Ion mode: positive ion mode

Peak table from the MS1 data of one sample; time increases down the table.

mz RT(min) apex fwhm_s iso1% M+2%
546.504 17.06 3.8e1 4 - -
496.484 17.06 3.5e1 7 - -
995.521 17.06 3.4e1 4 - -
653.663 17.06 3.3e1 4 - -
716.707 17.06 3.0e1 5 - -
713.656 17.06 2.7e1 5 - -
896.499 17.06 2.2e1 5 - -
144.983 17.07 6.3e1 13 - -
273.171 17.07 3.9e1 4 - -
522.499 17.07 3.8e1 5 - -
669.615 17.07 3.5e1 3 - -
1007.567 17.07 3.4e1 5 - -
570.593 17.07 3.1e1 5 - -
528.547 17.07 2.4e1 4 - -
506.460 17.07 2.4e1 6 - -
897.458 17.07 2.3e1 3 - -
649.634 17.08 6.2e1 6 - -
623.606 17.08 5.9e1 3 - -
609.611 17.08 5.5e1 6 - -
600.546 17.08 4.6e1 10 - -
693.696 17.08 4.2e1 3 - -
742.717 17.08 3.1e1 6 - -
717.702 17.08 2.7e1 7 - -
362.926 17.08 2.6e1 3 - -
556.564 17.08 2.6e1 3 - -
469.927 17.08 2.5e1 3 - -
909.479 17.08 2.2e1 10 - -
500.519 17.08 2.1e1 3 - -
368.385 17.09 6.6e1 5 - -
644.607 17.09 6.3e1 6 - -
694.706 17.09 5.0e1 7 - -
628.579 17.09 4.8e1 8 - -
563.533 17.09 4.3e1 4 - -
708.722 17.09 3.8e1 4 - -
689.665 17.09 3.8e1 6 - -
728.705 17.09 3.4e1 5 - -
518.463 17.09 3.1e1 4 - -
859.594 17.09 2.3e1 4 - -
744.489 17.09 2.1e1 2 - -
638.645 17.10 7.5e1 6 - -
576.548 17.10 6.9e1 11 - -
1028.580 17.10 5.4e1 2 - -
665.661 17.10 4.9e1 6 - -
734.718 17.10 4.5e1 5 - -
657.602 17.10 3.6e1 9 - -
1001.500 17.10 3.4e1 9 - -
542.557 17.10 3.2e1 4 - -
532.480 17.10 3.1e1 10 - -
1103.742 17.10 3.1e1 5 - -
533.481 17.10 2.6e1 8 - -
102.089 17.10 2.6e1 5 - -
848.501 17.10 2.5e1 7 - -
217.107 17.10 2.2e1 4 - -
582.588 17.11 7.1e1 5 - -
736.534 17.11 6.8e1 5 - -
642.583 17.11 5.2e1 6 - -
631.595 17.11 5.2e1 5 - -
567.562 17.11 5.0e1 9 - -
670.610 17.11 4.1e1 6 - -
680.476 17.11 3.8e1 5 - -
975.535 17.11 3.6e1 4 - -
641.566 17.11 3.6e1 8 - -
927.498 17.11 3.3e1 5 - -
733.704 17.11 2.9e1 6 - -
602.555 17.12 6.6e1 7 - -
651.656 17.12 5.3e1 12 - -
716.689 17.12 5.1e1 3 - -
579.558 17.12 5.1e1 4 - -
443.317 17.12 5.0e1 6 - -
577.545 17.12 4.2e1 7 - -
730.710 17.12 3.8e1 4 - -
520.483 17.12 3.5e1 8 - -
498.496 17.12 3.3e1 6 - -
686.207 17.12 3.0e1 9 - -
304.976 17.12 2.5e1 8 - -
701.423 17.12 2.2e1 4 - -
633.606 17.12 7.2e1 25 - -
443.329 17.12 6.1e1 8 - -
686.646 17.12 5.1e1 8 - -
399.307 17.12 3.8e1 3 - -
827.401 17.12 3.0e1 15 - -
867.434 17.12 2.4e1 8 - -
480.448 17.12 2.2e1 2 - -
668.625 17.13 5.2e1 9 - -
611.624 17.13 4.5e1 14 - -
684.207 17.13 3.6e1 6 - -
654.681 17.13 2.6e1 3 - -
547.507 17.13 2.3e1 5 - -
595.585 17.14 5.4e1 7 - -
526.529 17.14 3.9e1 8 - -
534.503 17.14 3.5e1 5 - -
747.743 17.14 2.9e1 2 - -
632.610 17.15 8.8e1 8 - -
651.646 17.15 6.6e1 14 - -
579.566 17.15 5.5e1 7 - -
643.590 17.15 4.3e1 6 - -
684.634 17.15 4.3e1 8 - -
859.613 17.15 4.2e1 7 - -
671.607 17.15 3.9e1 4 - -
572.509 17.15 3.3e1 10 - -
